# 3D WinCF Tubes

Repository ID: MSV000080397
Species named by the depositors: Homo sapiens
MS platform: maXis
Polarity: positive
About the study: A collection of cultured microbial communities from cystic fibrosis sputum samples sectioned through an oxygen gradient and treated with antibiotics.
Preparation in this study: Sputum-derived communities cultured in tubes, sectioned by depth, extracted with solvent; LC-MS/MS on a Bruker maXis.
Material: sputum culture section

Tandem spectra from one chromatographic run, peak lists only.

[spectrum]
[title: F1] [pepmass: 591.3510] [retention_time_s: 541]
m/z (Th) | int
129.1374 | 18
133.1141 | 16
183.0580 | 17
217.1216 | 19
219.1356 | 16
235.1270 | 37
259.0860 | 17
263.1240 | 23
264.1297 | 27
281.1415 | 20
291.1370 | 16
304.1906 | 22
322.1694 | 30
347.1902 | 18
402.4919 | 16
531.3281 | 27
531.4301 | 17
591.3475 | 100

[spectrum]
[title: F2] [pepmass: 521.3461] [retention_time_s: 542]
m/z (Th) | int
99.0604 | 16
130.0017 | 12
140.0578 | 10
167.0343 | 12
189.0857 | 15
209.1111 | 13
216.1033 | 12
220.0971 | 18
269.1909 | 11
280.1147 | 15
282.1347 | 12
294.1089 | 11
297.0962 | 13
409.2145 | 50
411.2081 | 19
486.8880 | 11
519.3761 | 26
521.3487 | 100

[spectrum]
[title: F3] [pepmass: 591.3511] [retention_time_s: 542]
m/z (Th) | int
107.0786 | 32
217.1187 | 33
235.1329 | 39
236.1338 | 32
245.1133 | 40
263.1248 | 35
281.1365 | 43
282.1392 | 36
286.1368 | 24
322.1604 | 26
349.2154 | 32
350.1600 | 22
419.2052 | 41
434.2865 | 23
479.2267 | 22
531.3297 | 31
532.3386 | 30
591.3511 | 100

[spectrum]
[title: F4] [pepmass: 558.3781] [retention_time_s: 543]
m/z (Th) | int
95.0806 | 13
119.0805 | 22
149.0555 | 13
177.0828 | 16
189.0859 | 18
193.0785 | 16
195.0941 | 13
210.0833 | 12
214.0888 | 13
219.0632 | 14
233.0794 | 22
235.0945 | 34
237.0734 | 14
239.0915 | 18
279.0829 | 26
446.2497 | 39
449.2113 | 29
558.3738 | 100

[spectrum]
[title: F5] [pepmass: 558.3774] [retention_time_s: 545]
m/z (Th) | int
93.8690 | 12
193.0822 | 20
195.0971 | 23
207.7748 | 13
219.1148 | 12
234.0806 | 12
239.0884 | 28
239.1197 | 17
261.0726 | 19
279.0889 | 25
293.1686 | 12
297.0936 | 27
316.1017 | 19
334.1225 | 44
446.2492 | 31
449.2206 | 16
555.2744 | 12
558.3746 | 100

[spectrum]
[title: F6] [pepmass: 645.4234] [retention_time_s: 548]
m/z (Th) | int
133.0957 | 41
147.0117 | 31
241.0818 | 30
264.2710 | 39
265.1056 | 43
269.1452 | 27
283.1188 | 76
287.0932 | 36
323.1060 | 32
360.1352 | 39
472.2664 | 88
474.2803 | 27
501.2965 | 28
584.3880 | 100
585.3909 | 41
586.4108 | 32
587.4274 | 29
645.4255 | 77

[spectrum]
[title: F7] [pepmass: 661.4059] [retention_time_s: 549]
m/z (Th) | int
168.9951 | 13
239.0872 | 13
254.1131 | 13
255.0568 | 12
256.1405 | 12
277.1016 | 12
302.0536 | 13
321.1260 | 18
383.2417 | 14
409.2313 | 14
439.2006 | 12
468.3427 | 14
490.2665 | 14
600.4316 | 14
605.4297 | 13
608.4036 | 14
641.4401 | 14
661.4078 | 100

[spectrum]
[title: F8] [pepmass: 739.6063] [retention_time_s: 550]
m/z (Th) | int
184.0695 | 17
185.0747 | 5
381.2959 | 100
382.2992 | 19
383.2996 | 6
385.2325 | 4
659.4319 | 5

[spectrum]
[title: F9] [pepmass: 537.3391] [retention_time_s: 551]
m/z (Th) | int
181.0430 | 18
190.1228 | 18
191.1036 | 23
193.0482 | 29
195.0637 | 19
202.1237 | 20
204.1358 | 28
211.0573 | 38
213.0721 | 49
218.1124 | 23
236.1255 | 31
249.1089 | 31
254.1375 | 42
278.1382 | 20
365.1824 | 23
425.2193 | 24
535.3262 | 90
537.3389 | 100

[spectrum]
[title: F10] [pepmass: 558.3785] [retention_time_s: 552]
m/z (Th) | int
101.0627 | 13
165.0872 | 13
166.0926 | 11
167.1266 | 12
193.1195 | 12
212.1007 | 11
221.0777 | 14
235.0578 | 11
239.0896 | 57
240.0927 | 15
318.1015 | 12
404.7516 | 12
428.2414 | 14
446.2496 | 36
448.2761 | 18
449.2221 | 16
504.3985 | 11
558.3748 | 100

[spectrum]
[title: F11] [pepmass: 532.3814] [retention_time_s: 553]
m/z (Th) | int
90.0845 | 10
121.0579 | 19
133.0564 | 10
139.0737 | 13
149.0526 | 14
170.0820 | 9
178.9363 | 9
193.0441 | 31
195.0618 | 22
211.0548 | 10
213.0730 | 100
249.1480 | 9
254.8660 | 10
287.1501 | 9
307.1357 | 9
419.2513 | 9
423.1940 | 14
479.2587 | 9

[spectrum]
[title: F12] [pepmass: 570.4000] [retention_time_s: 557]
m/z (Th) | int
163.0603 | 10
205.0822 | 42
207.1421 | 11
212.0862 | 11
223.0971 | 18
233.0790 | 21
234.0834 | 13
246.1428 | 17
251.0884 | 100
252.0925 | 25
254.1082 | 18
269.0975 | 24
292.1544 | 10
348.1402 | 12
407.2399 | 15
408.2457 | 22
460.2634 | 14
462.2834 | 11

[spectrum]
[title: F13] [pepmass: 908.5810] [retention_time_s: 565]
m/z (Th) | int
162.0722 | 48
162.0996 | 16
184.0756 | 25
206.0531 | 16
247.1624 | 19
270.0097 | 15
283.0161 | 20
305.9814 | 27
306.9721 | 15
312.0921 | 19
312.2553 | 19
339.2891 | 23
550.3466 | 21
551.3499 | 23
552.3545 | 20
575.5026 | 100
576.5056 | 40
644.5898 | 14

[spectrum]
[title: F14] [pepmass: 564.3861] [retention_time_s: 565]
m/z (Th) | int
128.0659 | 16
218.1182 | 20
229.1943 | 16
240.1203 | 33
258.1355 | 29
262.1048 | 16
280.1141 | 34
306.1282 | 18
341.1415 | 17
353.2456 | 15
370.2559 | 28
392.2397 | 51
451.2307 | 21
452.2716 | 20
482.3833 | 57
504.3624 | 51
505.3629 | 24
564.3854 | 100

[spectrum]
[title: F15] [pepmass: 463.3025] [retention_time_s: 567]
m/z (Th) | int
81.0636 | 6
109.1008 | 5
129.0829 | 6
139.0853 | 5
155.0632 | 5
159.1093 | 6
163.0679 | 5
177.1618 | 6
205.0528 | 4
216.1118 | 5
277.1009 | 5
296.1129 | 5
333.1156 | 5
337.1549 | 5
351.1760 | 37
352.1778 | 6
353.1846 | 5
463.3023 | 100

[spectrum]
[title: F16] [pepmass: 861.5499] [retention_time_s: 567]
m/z (Th) | int
184.0706 | 35
415.1725 | 100
416.1771 | 30
463.3006 | 13
471.2359 | 72
472.2396 | 22
527.3006 | 89
528.3019 | 45
563.2267 | 22
564.2274 | 14
575.5018 | 54
581.2405 | 23
582.2400 | 13
583.3622 | 15
620.2911 | 16
637.3029 | 28
675.3540 | 14
675.6281 | 16

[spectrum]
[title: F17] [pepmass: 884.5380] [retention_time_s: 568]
m/z (Th) | int
83.0390 | 18
162.0745 | 48
178.1184 | 21
184.0694 | 37
242.8442 | 25
283.0229 | 48
310.0729 | 18
473.2423 | 19
529.3068 | 24
530.3179 | 18
549.4965 | 33
550.4863 | 24
605.5573 | 29
606.5461 | 31
629.3342 | 22
634.3495 | 19
882.5253 | 18
884.5338 | 100

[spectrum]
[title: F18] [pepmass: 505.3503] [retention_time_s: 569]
m/z (Th) | int
81.0685 | 14
124.0844 | 8
151.1083 | 9
177.0932 | 11
206.0904 | 8
225.0722 | 9
245.0735 | 8
247.0223 | 9
281.0987 | 11
391.2076 | 14
393.2245 | 41
394.2282 | 8
415.3826 | 9
437.2447 | 8
463.3483 | 9
503.2832 | 12
503.4571 | 12
505.3478 | 100

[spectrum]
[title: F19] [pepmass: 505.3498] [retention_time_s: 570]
m/z (Th) | int
104.0016 | 8
104.0989 | 8
105.0666 | 8
124.0799 | 8
263.0865 | 8
279.0738 | 8
281.0976 | 9
347.2154 | 13
357.3298 | 7
391.2128 | 28
392.2085 | 10
393.2249 | 25
394.2311 | 8
459.3944 | 8
461.3607 | 8
503.3325 | 19
503.5058 | 8
505.3499 | 100

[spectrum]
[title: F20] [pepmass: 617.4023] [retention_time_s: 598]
m/z (Th) | int
162.0920 | 7
205.0783 | 7
209.1032 | 9
225.0629 | 7
249.1552 | 13
253.0919 | 7
253.1900 | 7
282.8187 | 7
319.2261 | 6
353.3508 | 10
354.3560 | 11
393.1463 | 8
432.2415 | 7
505.2787 | 30
506.2787 | 10
614.5662 | 9
615.4783 | 21
617.4017 | 100

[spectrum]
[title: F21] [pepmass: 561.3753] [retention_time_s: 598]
m/z (Th) | int
82.0726 | 12
101.0671 | 19
149.0988 | 12
166.0822 | 11
194.1151 | 13
225.0689 | 11
235.1246 | 12
239.1162 | 11
283.2435 | 13
296.1504 | 12
338.1593 | 13
343.2705 | 13
449.2418 | 19
508.3120 | 12
558.4633 | 18
559.3793 | 13
559.5277 | 15
561.3766 | 100

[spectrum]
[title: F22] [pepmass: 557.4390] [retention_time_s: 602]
m/z (Th) | int
133.0634 | 13
148.0280 | 16
149.0626 | 12
149.0917 | 14
163.1848 | 10
167.0855 | 11
197.1180 | 12
221.0463 | 10
237.1147 | 16
255.1202 | 11
274.1050 | 10
333.2536 | 12
353.8962 | 11
358.3114 | 10
383.1325 | 11
429.3703 | 11
554.5622 | 10
557.4379 | 100

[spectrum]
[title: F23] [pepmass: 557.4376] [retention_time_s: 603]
m/z (Th) | int
93.0617 | 5
105.0646 | 4
196.1007 | 5
212.2050 | 4
254.0545 | 5
326.1575 | 5
331.2029 | 4
331.3114 | 4
344.2180 | 4
368.1729 | 4
410.2092 | 4
428.2342 | 4
444.7502 | 4
495.3588 | 5
500.3797 | 4
555.3302 | 4
555.4015 | 4
557.4378 | 100

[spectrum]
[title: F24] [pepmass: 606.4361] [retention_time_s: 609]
m/z (Th) | int
185.1402 | 10
189.1268 | 16
217.1203 | 10
234.0778 | 10
235.1295 | 15
276.1587 | 24
277.1585 | 14
280.1485 | 12
304.1527 | 28
322.1654 | 100
323.1687 | 23
388.2880 | 13
434.2902 | 28
435.2871 | 10
451.2708 | 12
493.2758 | 9
546.4147 | 13
603.4024 | 18

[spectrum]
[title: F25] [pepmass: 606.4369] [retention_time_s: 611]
m/z (Th) | int
176.1062 | 14
211.0571 | 15
225.0717 | 18
251.0977 | 18
263.1684 | 11
276.1578 | 15
277.1724 | 12
280.1479 | 13
288.1766 | 11
297.2211 | 12
304.1484 | 20
322.1632 | 100
323.1669 | 31
433.2569 | 13
434.2889 | 38
435.3007 | 18
493.2777 | 15
493.3439 | 14

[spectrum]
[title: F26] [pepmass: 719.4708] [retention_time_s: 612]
m/z (Th) | int
111.1138 | 6
161.9887 | 7
183.1495 | 6
184.0701 | 42
185.0706 | 9
260.1268 | 6
285.0903 | 6
288.9299 | 7
326.1007 | 8
575.5015 | 12
576.4940 | 6
577.5151 | 22
578.5700 | 7
605.5544 | 6
607.3479 | 15
608.3558 | 12
717.5568 | 10
719.4742 | 100

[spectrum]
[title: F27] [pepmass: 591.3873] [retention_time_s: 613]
m/z (Th) | int
137.0565 | 14
193.0469 | 19
195.0597 | 20
211.0607 | 50
213.0726 | 73
307.1142 | 13
310.3128 | 15
367.1386 | 22
418.2386 | 20
419.2416 | 50
420.2485 | 16
475.3047 | 28
476.3229 | 14
479.2597 | 52
531.3677 | 40
533.3760 | 37
589.4050 | 13
591.3871 | 100

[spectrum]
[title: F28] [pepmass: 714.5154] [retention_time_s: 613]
m/z (Th) | int
184.0668 | 33
217.0770 | 25
235.0962 | 30
249.1111 | 26
251.0871 | 43
263.0892 | 54
267.0858 | 38
269.1003 | 67
279.0866 | 36
289.0700 | 32
289.1411 | 26
307.0795 | 100
307.1506 | 32
308.0829 | 22
325.0888 | 54
335.1464 | 27
498.3481 | 31
575.5042 | 27

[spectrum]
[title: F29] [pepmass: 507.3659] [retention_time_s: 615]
m/z (Th) | int
133.0854 | 7
139.0644 | 7
157.1348 | 7
168.1332 | 8
197.0151 | 9
213.0601 | 7
219.0885 | 7
251.1261 | 8
281.0937 | 7
283.1182 | 7
286.2631 | 8
310.0908 | 12
330.2453 | 8
350.2377 | 8
395.2361 | 16
503.4398 | 7
505.3596 | 7
507.3614 | 100

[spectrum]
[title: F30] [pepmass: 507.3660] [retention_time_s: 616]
m/z (Th) | int
107.0815 | 23
109.0966 | 15
184.8859 | 18
194.0241 | 14
239.1505 | 14
271.7572 | 12
292.0635 | 16
311.1312 | 13
374.9016 | 13
394.2447 | 13
395.2374 | 12
396.2350 | 16
396.8485 | 15
446.3913 | 12
485.3846 | 14
488.4858 | 17
505.3355 | 17
507.3683 | 100

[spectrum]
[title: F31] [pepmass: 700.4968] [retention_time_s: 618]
m/z (Th) | int
89.0555 | 6
89.1211 | 5
115.0838 | 6
118.0812 | 21
124.9943 | 7
184.0693 | 100
185.0697 | 5
225.0719 | 10
226.0767 | 6
249.0751 | 8
265.0969 | 5
281.1324 | 9
299.1549 | 7
359.0193 | 5
530.0023 | 5
561.4887 | 7
590.4539 | 5
697.6401 | 5

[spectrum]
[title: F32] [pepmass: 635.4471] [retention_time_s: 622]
m/z (Th) | int
113.0899 | 7
124.0821 | 8
137.0624 | 15
201.0757 | 9
241.0688 | 13
264.1266 | 13
277.2219 | 8
304.1957 | 8
409.1808 | 13
419.2317 | 11
503.2892 | 8
521.3101 | 9
522.3071 | 7
523.3227 | 41
627.3308 | 8
633.4305 | 67
633.6032 | 10
635.4479 | 100

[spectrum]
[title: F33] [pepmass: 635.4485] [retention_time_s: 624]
m/z (Th) | int
94.0675 | 16
101.0567 | 16
176.0603 | 16
264.2617 | 16
267.0948 | 16
310.3039 | 16
380.2703 | 17
409.1864 | 35
521.3070 | 40
522.3186 | 16
523.3210 | 63
595.4539 | 15
598.6061 | 22
601.5229 | 17
632.4407 | 46
633.4365 | 84
633.5122 | 23
635.4481 | 100

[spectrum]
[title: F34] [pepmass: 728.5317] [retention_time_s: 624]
m/z (Th) | int
138.1351 | 8
184.0705 | 16
207.0973 | 21
217.0811 | 10
233.0758 | 18
261.0730 | 21
277.1115 | 13
279.0856 | 100
280.0914 | 32
297.0946 | 77
298.0973 | 17
318.1289 | 12
542.4950 | 8
585.4711 | 10
589.5169 | 13
666.4777 | 14
725.5480 | 10
728.5218 | 9

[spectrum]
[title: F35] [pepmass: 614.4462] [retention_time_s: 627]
m/z (Th) | int
79.0501 | 7
115.0821 | 14
118.0820 | 15
147.0767 | 9
165.0541 | 6
181.0460 | 22
199.0591 | 6
210.0733 | 6
221.0767 | 9
223.0631 | 7
239.0913 | 12
240.8225 | 7
246.1826 | 7
255.1155 | 9
502.3184 | 39
503.3170 | 10
504.3212 | 6
614.4390 | 100

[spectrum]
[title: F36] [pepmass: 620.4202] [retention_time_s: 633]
m/z (Th) | int
108.0378 | 13
137.0646 | 12
216.9130 | 12
264.2658 | 14
265.2744 | 12
312.1551 | 13
395.1638 | 17
396.1715 | 13
450.1401 | 13
507.2896 | 60
508.2947 | 18
537.4316 | 12
561.4263 | 14
617.4368 | 40
617.4680 | 17
618.4614 | 12
618.5948 | 32
620.4168 | 100

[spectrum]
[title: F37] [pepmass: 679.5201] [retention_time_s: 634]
m/z (Th) | int
115.0829 | 15
279.1307 | 26
302.1462 | 17
353.2055 | 14
354.2096 | 15
363.2611 | 15
391.2560 | 100
392.2626 | 23
409.2677 | 20
465.3276 | 25
519.3646 | 20
521.3957 | 23
522.3947 | 17
567.3952 | 26
595.4594 | 24
676.4254 | 24
677.5407 | 16
679.5212 | 16

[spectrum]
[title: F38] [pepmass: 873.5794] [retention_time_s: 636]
m/z (Th) | int
135.0541 | 12
164.1304 | 11
185.0800 | 11
233.0167 | 13
306.2823 | 12
346.1673 | 11
408.1772 | 11
433.2031 | 11
445.1814 | 11
620.4429 | 12
673.4496 | 11
734.4821 | 15
752.5166 | 11
792.5862 | 20
812.5840 | 11
813.5444 | 33
868.5660 | 11
873.5758 | 100

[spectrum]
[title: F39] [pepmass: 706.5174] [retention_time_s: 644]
m/z (Th) | int
184.0737 | 100
185.0763 | 18
186.1230 | 18
201.1630 | 19
233.0778 | 27
336.2868 | 18
370.1318 | 20
379.2164 | 18
389.2537 | 20
409.2590 | 17
437.2818 | 16
438.2812 | 23
439.2867 | 16
567.4530 | 20
593.3667 | 23
607.5979 | 16
646.4723 | 17
706.5070 | 49

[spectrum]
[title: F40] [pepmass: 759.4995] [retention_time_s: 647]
m/z (Th) | int
108.0750 | 11
184.0694 | 54
185.0829 | 9
186.0740 | 9
203.1187 | 9
306.1018 | 9
323.1151 | 16
424.2650 | 21
478.2242 | 9
480.5432 | 9
641.5098 | 9
648.3785 | 15
650.4722 | 10
700.4722 | 9
702.4971 | 9
756.5396 | 24
757.5543 | 12
759.4985 | 100

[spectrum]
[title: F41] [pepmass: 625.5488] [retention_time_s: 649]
m/z (Th) | int
111.0545 | 13
115.0769 | 19
116.0707 | 22
149.0546 | 24
177.0507 | 23
193.0445 | 11
195.0592 | 12
211.0579 | 12
221.0405 | 35
239.0532 | 100
240.0567 | 20
313.1242 | 15
313.1701 | 12
333.2958 | 14
353.2930 | 11
369.1925 | 14
369.2997 | 19
370.3170 | 14

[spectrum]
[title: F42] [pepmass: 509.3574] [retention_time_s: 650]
m/z (Th) | int
143.0872 | 10
172.1177 | 8
184.8850 | 9
210.1620 | 8
233.0651 | 8
252.2572 | 9
254.2506 | 9
285.1070 | 29
300.7274 | 8
311.3018 | 9
341.1995 | 8
343.2220 | 8
356.2025 | 8
397.2307 | 45
398.2347 | 22
414.7900 | 8
469.3431 | 8
509.3593 | 100

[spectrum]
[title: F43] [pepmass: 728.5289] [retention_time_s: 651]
m/z (Th) | int
98.9812 | 8
179.1041 | 9
235.0939 | 35
236.1017 | 11
240.0920 | 10
251.0837 | 12
257.1005 | 12
277.0995 | 8
279.0849 | 100
280.0897 | 34
297.0951 | 37
336.1457 | 13
353.1592 | 57
354.1620 | 14
369.2188 | 10
409.2220 | 20
616.3793 | 12
700.5255 | 10

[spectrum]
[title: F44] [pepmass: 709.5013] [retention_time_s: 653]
m/z (Th) | int
120.9623 | 41
164.0042 | 75
207.1337 | 15
278.1360 | 17
279.0829 | 14
322.1274 | 25
353.1632 | 14
438.2905 | 16
498.3356 | 18
549.4879 | 15
571.4634 | 35
641.5104 | 100
642.5151 | 22
643.5139 | 28
706.5246 | 49
707.4921 | 21
707.5322 | 19
707.5754 | 16

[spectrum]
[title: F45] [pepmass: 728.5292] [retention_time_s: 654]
m/z (Th) | int
189.0882 | 8
207.1000 | 16
215.0706 | 5
217.0826 | 9
233.0765 | 10
235.0957 | 26
261.0764 | 12
279.0857 | 100
280.0875 | 12
297.0963 | 58
298.0973 | 8
335.1461 | 6
336.1457 | 6
353.1598 | 59
354.1607 | 8
409.2221 | 15
539.3654 | 6
673.4656 | 6

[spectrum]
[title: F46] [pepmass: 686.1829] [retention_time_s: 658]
m/z (Th) | int
207.0326 | 28
223.0615 | 84
224.0646 | 20
225.0485 | 40
285.0092 | 35
286.0106 | 20
297.0808 | 25
299.0593 | 49
355.0709 | 100
356.0693 | 58
357.0668 | 26
359.0314 | 22
371.0995 | 32
373.0793 | 25
523.4663 | 36
549.4890 | 29
576.3804 | 22
643.4210 | 22

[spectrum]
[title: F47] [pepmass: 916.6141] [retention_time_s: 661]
m/z (Th) | int
242.8417 | 9
321.1314 | 15
322.1463 | 8
332.2284 | 11
376.1696 | 8
378.1887 | 10
379.1922 | 11
381.1520 | 14
410.1697 | 8
419.1891 | 9
441.1869 | 8
822.3125 | 8
855.6508 | 8
856.6041 | 9
856.6721 | 9
912.6440 | 11
914.5961 | 65
916.6107 | 100

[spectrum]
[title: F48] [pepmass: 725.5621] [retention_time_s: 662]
m/z (Th) | int
101.0661 | 30
217.0853 | 14
237.0787 | 17
248.1312 | 12
251.0922 | 25
261.0743 | 14
279.0855 | 100
280.0882 | 12
290.1371 | 12
294.1333 | 65
297.0966 | 58
312.1386 | 14
336.1407 | 14
337.2726 | 13
340.2119 | 12
353.1599 | 68
409.2201 | 16
465.2842 | 13

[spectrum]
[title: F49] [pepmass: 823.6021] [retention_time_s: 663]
m/z (Th) | int
295.1169 | 29
302.1767 | 35
306.1689 | 30
330.1667 | 24
332.1484 | 23
334.1633 | 96
335.1691 | 29
350.1573 | 36
352.1743 | 99
353.1764 | 23
374.1588 | 100
389.2029 | 31
392.1700 | 41
393.1692 | 22
448.2339 | 34
504.3011 | 27
768.5452 | 21
821.5375 | 39

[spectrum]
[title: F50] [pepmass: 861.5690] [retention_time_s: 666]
m/z (Th) | int
99.0761 | 12
134.9966 | 12
152.0799 | 12
184.9857 | 12
216.9279 | 11
235.1217 | 11
262.1725 | 12
279.1336 | 13
290.1706 | 11
307.1115 | 11
351.1094 | 13
353.1150 | 12
477.3027 | 11
531.3482 | 11
658.5079 | 12
734.4785 | 15
744.5297 | 11
861.5676 | 100

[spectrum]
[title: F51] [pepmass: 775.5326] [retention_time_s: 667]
m/z (Th) | int
136.0751 | 7
154.0845 | 9
184.0684 | 24
253.9689 | 7
259.1236 | 9
297.0955 | 7
322.2488 | 8
351.0933 | 7
382.2264 | 13
550.3710 | 8
642.4922 | 8
647.4375 | 10
649.4524 | 9
649.5251 | 7
664.4010 | 7
760.6378 | 7
773.5071 | 12
775.5324 | 100

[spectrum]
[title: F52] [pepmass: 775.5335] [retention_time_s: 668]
m/z (Th) | int
105.0608 | 6
148.1106 | 6
152.1171 | 8
154.0947 | 6
172.0689 | 6
185.0727 | 6
233.0207 | 6
251.0933 | 7
465.3884 | 6
634.4922 | 7
647.4434 | 13
663.4068 | 14
665.4292 | 8
678.9318 | 6
692.5596 | 6
716.5239 | 6
773.5997 | 8
775.5299 | 100

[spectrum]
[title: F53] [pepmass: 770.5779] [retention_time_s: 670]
m/z (Th) | int
144.1088 | 23
219.0606 | 32
233.0729 | 24
235.0974 | 19
251.0899 | 19
261.0711 | 30
263.0862 | 25
263.1101 | 19
269.0978 | 44
279.0824 | 23
307.0805 | 100
308.0822 | 27
325.0886 | 60
326.0920 | 25
335.1488 | 18
554.4032 | 26
641.5104 | 22
770.5761 | 29

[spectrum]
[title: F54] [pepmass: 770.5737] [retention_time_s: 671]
m/z (Th) | int
89.0515 | 14
164.0075 | 14
235.0949 | 15
251.0844 | 26
261.0833 | 19
263.0894 | 27
269.0981 | 29
279.0856 | 24
307.0800 | 100
325.0897 | 59
326.0912 | 19
334.2032 | 16
381.1549 | 52
641.5015 | 17
668.5275 | 14
710.5211 | 14
768.5497 | 16
770.5699 | 51

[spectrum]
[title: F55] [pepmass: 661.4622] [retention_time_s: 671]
m/z (Th) | int
162.0488 | 10
180.1028 | 8
196.2451 | 9
217.1180 | 8
239.2359 | 9
251.0871 | 12
314.2800 | 9
339.1467 | 9
362.2726 | 9
391.3189 | 9
477.3192 | 17
489.3307 | 11
549.3753 | 10
550.3270 | 10
648.1420 | 11
659.4495 | 9
659.5121 | 9
661.4617 | 100

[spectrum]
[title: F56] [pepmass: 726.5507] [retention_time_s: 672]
m/z (Th) | int
101.0632 | 66
205.0875 | 21
208.1302 | 19
211.0883 | 19
233.0819 | 20
248.1214 | 20
250.1423 | 100
251.0915 | 59
251.1431 | 26
269.1017 | 24
279.0810 | 19
293.1701 | 61
294.1312 | 47
297.0948 | 17
312.1404 | 28
340.2072 | 23
542.5051 | 16
666.5277 | 30

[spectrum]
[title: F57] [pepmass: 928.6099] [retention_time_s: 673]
m/z (Th) | int
124.0815 | 8
163.1159 | 8
175.1326 | 8
335.8234 | 7
342.9902 | 7
372.1827 | 9
373.1857 | 7
390.1895 | 18
391.1906 | 16
391.2488 | 9
433.3037 | 7
451.2159 | 7
607.9595 | 8
740.4219 | 7
869.6204 | 8
870.5926 | 7
926.6671 | 10
928.6106 | 100

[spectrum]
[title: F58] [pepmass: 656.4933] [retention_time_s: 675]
m/z (Th) | int
135.1123 | 24
164.0317 | 14
177.1155 | 18
179.0665 | 26
208.1308 | 14
225.0741 | 81
264.2950 | 13
288.2293 | 18
352.2397 | 17
371.2233 | 13
380.3127 | 17
432.2373 | 28
477.3152 | 33
520.9982 | 16
544.3591 | 43
594.5130 | 13
601.4435 | 19
656.4878 | 100

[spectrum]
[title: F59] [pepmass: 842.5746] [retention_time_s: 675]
m/z (Th) | int
124.0848 | 8
158.9591 | 6
226.9471 | 8
252.0877 | 7
269.1002 | 11
308.1413 | 9
311.1136 | 8
319.1770 | 6
337.0751 | 7
346.1673 | 10
347.1705 | 7
351.1064 | 7
364.1761 | 11
366.1735 | 6
647.4541 | 8
782.5343 | 6
839.6084 | 6
842.5754 | 100

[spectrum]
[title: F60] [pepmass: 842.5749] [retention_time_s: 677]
m/z (Th) | int
57.9982 | 4
83.0553 | 4
118.0836 | 5
124.0813 | 9
263.1227 | 4
309.1360 | 7
318.1681 | 7
347.1688 | 5
364.1736 | 10
365.1790 | 6
381.2345 | 4
615.4885 | 6
730.4487 | 4
782.5524 | 6
784.5711 | 6
839.6172 | 4
840.5988 | 5
842.5726 | 100
